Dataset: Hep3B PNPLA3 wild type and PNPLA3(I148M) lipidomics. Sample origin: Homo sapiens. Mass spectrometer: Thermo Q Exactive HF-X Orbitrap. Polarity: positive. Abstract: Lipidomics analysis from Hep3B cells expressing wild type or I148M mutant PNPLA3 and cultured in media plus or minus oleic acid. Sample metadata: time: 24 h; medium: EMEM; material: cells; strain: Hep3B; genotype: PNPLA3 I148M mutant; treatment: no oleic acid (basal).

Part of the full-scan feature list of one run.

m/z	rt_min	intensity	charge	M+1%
688.5874	14.97	8.2e6	1	48
693.5430	14.98	7.1e6	1	48
714.6031	15.04	7.7e6	1	55
719.5586	15.04	7.0e6	1	47
799.6686	15.09	2.3e7	1	52
586.5403	15.13	2.2e7	1	43
591.4957	15.13	1.8e7	1	41
551.5032	15.13	1.2e7	1	39
1186.0182	15.13	1.2e7	1	84
1160.0025	15.13	7.6e6	1	78
313.2735	15.15	3.8e7	1	19
1108.7716	15.16	2.9e7	1	64
612.5561	15.18	6.2e7	1	40
339.2892	15.18	3.5e7	1	22
617.5113	15.18	2.9e7	1	43
577.5189	15.18	2.2e7	1	43
1212.0339	15.18	1.1e7	1	80
633.4853	15.18	8.9e6	1	49
603.5345	15.20	8.0e6	1	45
638.5717	15.21	3.2e7	1	45
643.5270	15.21	1.6e7	1	42
662.5718	15.27	4.9e7	1	46
667.5273	15.27	3.3e7	1	46
683.5011	15.27	1.1e7	1	44
341.3050	15.27	9.0e6	1	21
798.6006	15.27	7.7e6	1	46
824.6159	15.30	1.1e7	1	50
773.6538	15.35	8.9e6	1	48
802.6321	15.44	9.0e6	1	50
780.5902	15.46	1.2e7	1	52
578.5871	15.55	7.1e6	1	41
906.2593	15.58	1.3e7	1	90
799.6688	15.62	1.0e7	1	58
646.6130	15.67	1.4e7	1	49
668.5942	15.69	1.3e7	1	49
628.6025	15.69	1.2e7	1	47
810.6814	15.71	8.7e6	1	53
813.6842	15.78	2.8e8	1	53
835.6657	15.79	2.6e7	1	56
774.6008	15.82	1.5e7	1	50
1122.7869	15.87	6.9e6	1	64
620.5974	15.88	1.2e7	1	42
602.5868	15.88	9.8e6	1	44
642.5792	15.88	8.0e6	1	48
784.6660	15.90	1.3e7	1	52
787.6687	16.02	1.5e8	1	50
809.6506	16.02	1.3e7	1	47
842.6630	16.02	9.6e6	1	54
790.6312	16.12	1.1e7	1	48
846.6221	16.12	8.1e6	1	51
816.6477	16.14	2.4e7	1	53
1339.8825	16.14	9.5e6	1	79
824.6156	16.18	1.8e7	1	54
815.6937	16.36	1.5e7	-	-
980.2781	16.36	7.4e6	1	90
645.5425	16.45	1.3e7	1	39
1136.8029	16.46	4.8e7	1	66
1153.8294	16.46	1.0e7	1	61
671.5582	16.48	7.8e6	1	47
666.6027	16.49	9.2e6	-	-
827.6999	16.49	8.6e6	1	51
614.5715	16.54	1.7e7	1	41
619.5268	16.54	1.6e7	1	43
341.3048	16.54	1.1e7	1	24
1216.0647	16.54	9.8e6	1	80
313.2734	16.54	8.2e6	1	18
579.5343	16.54	7.9e6	1	44
640.5871	16.55	1.7e7	1	44
648.6288	16.70	4.1e7	1	46
630.6184	16.70	3.2e7	1	48
670.6106	16.70	2.8e7	1	50
632.6329	16.70	1.1e7	1	43
692.6662	16.70	7.2e6	1	42
967.8800	16.76	1.5e7	1	66
801.6846	16.78	3.4e7	1	52
606.6183	16.85	1.6e7	1	45
622.6134	16.87	2.1e7	1	44
604.6029	16.87	2.0e7	1	45
644.5954	16.87	1.7e7	1	41
812.6974	17.07	3.1e7	1	54
834.6791	17.07	9.0e6	1	50
794.6868	17.07	8.4e6	1	52
841.7157	17.08	2.7e7	1	56
648.6289	17.12	3.0e7	1	46
630.6184	17.12	2.5e7	1	46
670.6106	17.12	2.2e7	1	46
802.6320	17.13	1.1e7	1	50
852.6468	17.28	1.1e7	1	63
815.6998	17.33	2.2e8	1	53
837.6814	17.33	1.8e7	1	51
967.8796	17.34	3.3e7	1	67
1164.8339	17.38	1.1e7	1	72
658.6114	17.41	7.7e6	1	42
636.6286	17.43	7.6e6	1	48
1266.1307	17.49	1.0e7	1	87
676.6600	17.68	8.1e6	1	47
634.6486	17.89	2.7e7	1	41
650.6443	17.90	7.6e7	1	46
632.6339	17.90	6.0e7	1	46
672.6263	17.90	3.4e7	1	47
694.6817	17.90	8.3e6	1	45
840.7284	17.91	1.2e7	1	57
830.6635	18.07	1.2e7	1	51
812.6551	18.20	7.6e6	1	59
1440.9901	18.43	1.1e7	1	89
843.7313	18.50	1.7e7	1	56
882.7333	18.52	3.6e7	1	66
1467.0057	18.53	1.1e7	1	89
636.6652	18.59	1.3e7	1	45
678.6757	18.67	2.4e7	1	48
660.6652	18.67	1.7e7	1	48
700.6577	18.67	9.6e6	1	53
866.7229	18.74	2.6e7	1	77
1416.9900	18.74	1.6e7	1	87
840.7073	18.76	3.2e7	1	57
383.3306	18.79	8.6e6	1	25
1443.0057	18.81	3.3e7	1	85
892.7385	18.84	1.6e7	1	69
919.7561	18.87	8.3e6	1	44
1469.0213	18.90	2.9e7	1	88
942.7542	18.90	1.5e7	1	62
816.7068	18.99	1.3e7	1	57
842.7229	19.01	1.3e7	-	-
766.6916	19.08	4.4e7	1	53
740.6759	19.08	2.6e7	1	52
793.7100	19.08	1.8e7	1	34
880.7356	19.08	7.4e6	1	68
771.6468	19.08	7.0e6	1	55
994.7853	19.10	1.7e7	1	87
918.7541	19.11	1.1e7	-	-
968.7699	19.13	5.2e7	1	69
1419.0054	19.14	1.0e7	1	91
1445.0210	19.17	3.2e7	1	84
819.7257	19.17	1.7e7	-	-
792.7071	19.18	3.1e7	-	-
868.7383	19.20	3.4e7	1	63
842.7227	19.20	2.3e7	1	67
1471.0367	19.26	4.0e7	1	89
880.7174	19.29	1.1e8	1	64
863.6910	19.29	3.6e7	1	66
907.7270	19.29	1.5e7	1	77
885.6727	19.29	1.0e7	1	65
944.7698	19.33	7.0e7	1	65
970.7854	19.33	4.0e7	1	76
996.8010	19.33	1.3e7	1	91
949.7253	19.33	7.2e6	1	70
920.7696	19.39	1.2e8	1	73
915.6834	19.39	8.4e6	1	57
894.7540	19.41	2.9e8	1	67
868.7384	19.41	2.3e8	1	64
818.7227	19.41	3.0e7	-	-
780.7070	19.41	2.1e7	1	53
899.7094	19.41	2.0e7	1	60
873.6935	19.41	1.7e7	1	54
754.6915	19.41	7.7e6	1	50
806.7228	19.42	1.6e7	1	59
946.7853	19.48	6.5e7	1	74
832.7385	19.48	1.1e7	1	64
925.7249	19.51	1.2e7	1	67
996.8006	19.51	1.1e7	1	77
970.7857	19.54	7.8e6	1	78
882.7544	19.57	9.8e6	-	-
1447.0364	19.58	1.6e7	1	82
1421.0209	19.58	7.4e6	1	84
972.8006	19.60	2.7e7	1	73
844.7384	19.61	8.5e7	1	61
1473.0516	19.61	1.6e7	1	84
901.7244	19.61	9.9e6	1	65
849.6937	19.61	8.0e6	1	56
870.7542	19.63	1.5e8	1	64
897.7725	19.63	8.8e7	1	37
875.7092	19.63	1.3e7	1	61
934.7851	19.67	2.2e7	1	73
825.6938	19.67	1.4e7	-	-
575.5029	19.67	8.1e6	1	43
820.7383	19.68	2.6e8	1	59
549.4874	19.68	1.8e7	1	43
521.4560	19.68	1.6e7	1	35
794.7228	19.70	3.7e8	1	55
908.7695	19.70	4.9e7	1	65
799.6779	19.70	1.9e7	1	55
1597.4285	19.70	7.3e6	1	116
882.7538	19.71	2.6e7	1	64
523.4720	19.71	1.6e7	1	31
1571.4122	19.71	8.6e6	1	111
768.7071	19.73	1.9e8	1	52
495.4403	19.73	1.4e7	1	41
773.6622	19.73	9.7e6	1	53
826.6970	19.76	8.3e6	1	31
846.7541	19.79	1.7e8	1	64
851.7095	19.79	1.1e7	1	57
896.7696	19.80	1.6e8	1	64
901.7249	19.80	9.6e6	1	66
870.7541	19.83	1.0e8	1	59
1024.8321	19.83	1.8e7	1	81
998.8167	19.85	5.3e7	1	71
782.7228	19.88	1.3e7	1	61
884.7697	19.89	3.1e7	1	61
877.7248	19.89	1.0e7	1	61
872.7693	19.90	1.2e8	1	63
910.7852	19.90	2.6e7	1	69
858.7543	19.90	1.4e7	1	57
972.8009	19.93	5.0e7	1	70
953.7560	19.93	1.1e7	1	63
948.8009	19.95	2.7e8	1	73
681.6502	19.95	1.4e7	-	-
1423.0359	19.95	7.4e6	1	82
922.7854	19.96	8.3e8	1	66
834.7540	19.96	1.0e8	1	64
927.7402	19.96	2.1e7	1	74
577.5185	19.96	1.1e7	1	48
943.7145	19.96	9.4e6	1	73
978.8101	19.96	6.9e6	1	67
808.7383	19.98	1.0e8	1	55
1801.5225	19.99	6.9e6	1	120
623.5030	19.99	6.9e6	1	52
896.7697	20.01	7.0e8	1	62
782.7226	20.01	4.2e7	1	53
901.7246	20.01	2.3e7	1	63
551.5030	20.01	1.0e7	1	45
917.6986	20.01	9.3e6	1	54
974.8164	20.04	4.8e7	1	70
1000.8321	20.04	2.5e7	1	84
937.8035	20.04	9.7e6	-	-
886.7852	20.05	2.6e7	1	71
860.7697	20.07	6.2e7	1	65
820.7385	20.07	3.0e7	1	55
950.8161	20.10	1.1e8	1	71
929.7562	20.11	1.9e7	1	67
903.7409	20.14	2.0e7	1	66
898.7854	20.15	5.2e8	1	65
924.8010	20.15	3.6e8	1	70
976.8310	20.15	3.9e7	1	72
913.8037	20.15	9.7e6	-	-
877.7250	20.17	9.0e6	1	51
1026.8480	20.17	9.0e6	1	68
872.7697	20.18	2.4e8	1	64
856.8091	20.20	9.5e6	1	51
829.7979	20.21	7.7e8	1	58
570.5469	20.21	5.5e7	1	39
828.7916	20.21	4.7e7	-	-
1660.5368	20.21	3.2e7	1	118
1641.5656	20.21	2.3e7	1	127
1686.5514	20.21	1.5e7	1	94
603.5342	20.21	1.1e7	1	43
1634.5215	20.23	3.2e7	1	90
1679.5059	20.23	2.5e7	1	113
822.7541	20.26	1.1e9	1	58
848.7697	20.26	9.3e8	1	61
549.4873	20.26	6.4e7	1	39
523.4717	20.26	5.5e7	1	38
1653.4905	20.26	4.6e7	1	112
577.5187	20.26	4.2e7	1	42
936.8010	20.26	1.8e7	1	58
1627.4749	20.27	4.6e7	1	124
1601.4594	20.27	3.1e7	1	124
827.7095	20.27	1.5e7	1	63
796.7384	20.29	5.7e8	1	53
551.5032	20.29	4.4e7	1	37
910.7852	20.29	2.2e7	1	70
1575.4437	20.29	1.2e7	1	106
801.6941	20.29	9.2e6	1	58
950.8163	20.30	8.7e7	1	63
874.7853	20.32	6.0e8	1	60
601.5185	20.32	1.2e7	1	48
1705.5209	20.32	1.1e7	1	116
1731.5361	20.32	9.2e6	1	113
924.8008	20.33	1.5e8	1	65
575.5029	20.33	2.8e7	1	38
886.7848	20.33	1.2e7	-	-
964.8314	20.35	1.4e7	1	71
879.7406	20.35	1.3e7	1	65
938.8163	20.36	4.5e7	1	66
853.7252	20.36	1.9e7	1	54
904.7946	20.36	7.0e6	1	51
898.7853	20.38	7.9e7	1	64
1002.8478	20.39	1.7e7	1	75
900.8007	20.41	3.6e8	1	64
810.7539	20.42	3.9e7	1	59
912.8007	20.42	3.8e7	1	67
905.7561	20.42	1.6e7	1	62
888.8007	20.45	1.6e8	1	65
976.8321	20.45	4.6e7	1	69
886.7852	20.45	2.7e7	1	63
1028.8634	20.47	1.1e7	1	85
589.5185	20.47	9.4e6	1	44
862.7855	20.48	5.4e8	1	61
867.7406	20.48	1.8e7	1	70
1707.5362	20.48	7.1e6	1	115
1681.5212	20.50	8.3e6	1	129
836.7699	20.51	5.3e8	1	58
950.8167	20.51	1.9e8	1	67
563.5030	20.51	2.4e7	1	39
841.7252	20.51	1.8e7	1	60
1655.5064	20.51	8.8e6	1	113
892.7942	20.51	7.9e6	1	43
537.4874	20.53	1.4e7	1	36
924.8013	20.54	3.3e8	1	64
810.7542	20.54	1.9e8	1	57
929.7574	20.54	9.7e6	1	65
815.7092	20.54	7.6e6	1	49
978.8479	20.57	1.9e8	1	71
1002.8481	20.57	3.6e7	1	80
952.8325	20.60	5.6e8	1	70
957.7875	20.60	2.1e7	1	70
973.7619	20.60	7.6e6	1	65
822.7536	20.62	7.0e6	1	63
931.7724	20.63	1.8e7	1	58
926.8169	20.64	4.8e8	1	66
369.3513	20.64	1.3e8	1	30
1411.2021	20.64	3.1e7	1	117
940.8309	20.64	1.3e7	1	72
1005.8633	20.64	1.3e7	-	-
1004.8606	20.64	1.3e7	-	-
714.6179	20.66	1.0e8	1	54
914.8168	20.66	3.0e7	1	74
685.6239	20.66	1.7e7	-	-
902.8164	20.67	8.0e8	1	66
907.7714	20.67	1.5e7	1	63
1573.3862	20.67	8.5e6	1	125
603.5342	20.69	6.4e7	1	44
1785.5855	20.69	9.2e6	1	149
932.8259	20.69	7.5e6	1	68
876.8011	20.70	1.9e9	1	61
900.8011	20.70	1.4e8	1	68
1761.5834	20.70	3.7e7	1	116
881.7561	20.70	2.4e7	1	66
1759.5711	20.70	9.7e6	1	108
1735.5689	20.72	9.3e7	1	118
1709.5539	20.73	1.2e8	1	120
577.5187	20.75	1.5e8	1	41
850.7856	20.76	2.3e9	1	61
1683.5383	20.76	1.4e8	1	115
855.7409	20.76	2.2e7	1	65
1689.4932	20.76	9.0e6	1	53
906.8111	20.76	9.0e6	1	59
858.0912	20.76	9.0e6	-	-
843.5730	20.76	8.7e6	-	-
551.5030	20.78	1.5e8	1	40
1657.5223	20.78	1.0e8	1	121
1662.4711	20.79	7.3e6	1	113
824.7699	20.81	1.3e9	1	57
1631.5065	20.81	6.7e7	1	110
829.7249	20.81	2.1e7	1	51
549.4874	20.81	8.6e6	1	38
579.5343	20.82	1.7e7	1	50
523.4716	20.82	1.0e7	1	35
880.7946	20.82	8.1e6	1	73
952.8322	20.83	3.5e7	1	76
914.8170	20.83	7.1e6	-	-
966.8478	20.85	2.3e7	1	66
926.8165	20.87	2.6e7	1	72
881.7562	20.87	1.4e7	1	56
940.8318	20.88	2.9e7	1	62
838.7852	20.91	9.9e7	1	54
369.3512	20.91	3.9e7	1	29
1004.8637	20.91	1.1e7	1	75
1363.2043	20.91	9.4e6	1	99
928.8320	20.92	1.8e8	1	68
916.8320	20.92	1.2e8	1	66
690.6180	20.92	1.7e7	1	48
895.7721	20.94	1.8e7	1	62
890.8167	20.95	4.7e8	1	63
914.8166	20.95	1.8e7	1	66
1737.5851	20.97	8.5e6	1	130
864.8011	20.98	7.1e8	1	61
591.5343	20.98	2.0e7	1	38
978.8479	20.98	1.7e7	1	69
869.7564	21.00	2.6e7	1	63
1711.5686	21.00	1.3e7	1	110
716.6332	21.00	1.2e7	1	50
920.8257	21.00	9.1e6	1	61
1006.8789	21.01	3.3e7	1	76
565.5187	21.01	2.1e7	1	40
1685.5528	21.01	8.6e6	1	124
838.7855	21.03	3.8e8	1	59
894.8107	21.03	7.5e6	1	50
952.8324	21.04	4.0e7	1	70
843.7407	21.04	1.7e7	1	54
980.8635	21.06	1.6e8	1	69
985.8186	21.06	7.2e6	1	80
369.3513	21.09	4.4e7	1	30
742.6491	21.09	3.3e7	1	60
954.8479	21.10	2.5e8	1	67
942.8470	21.10	1.3e7	1	71
959.8032	21.10	1.1e7	1	62
701.6187	21.12	4.0e7	-	-
935.8030	21.12	1.4e7	1	67
930.8477	21.13	3.8e8	1	68
909.7879	21.15	3.0e7	1	61
631.5653	21.15	1.5e7	1	51
1817.6467	21.15	1.4e7	1	116
960.8570	21.15	1.1e7	1	81
925.7620	21.15	8.3e6	1	63
904.8323	21.16	1.2e9	1	64
1791.6317	21.16	4.0e7	1	119
928.8320	21.18	7.9e7	1	61
603.5346	21.18	1.1e7	1	47
1765.6162	21.19	5.4e7	1	123
934.8437	21.20	1.0e7	1	76
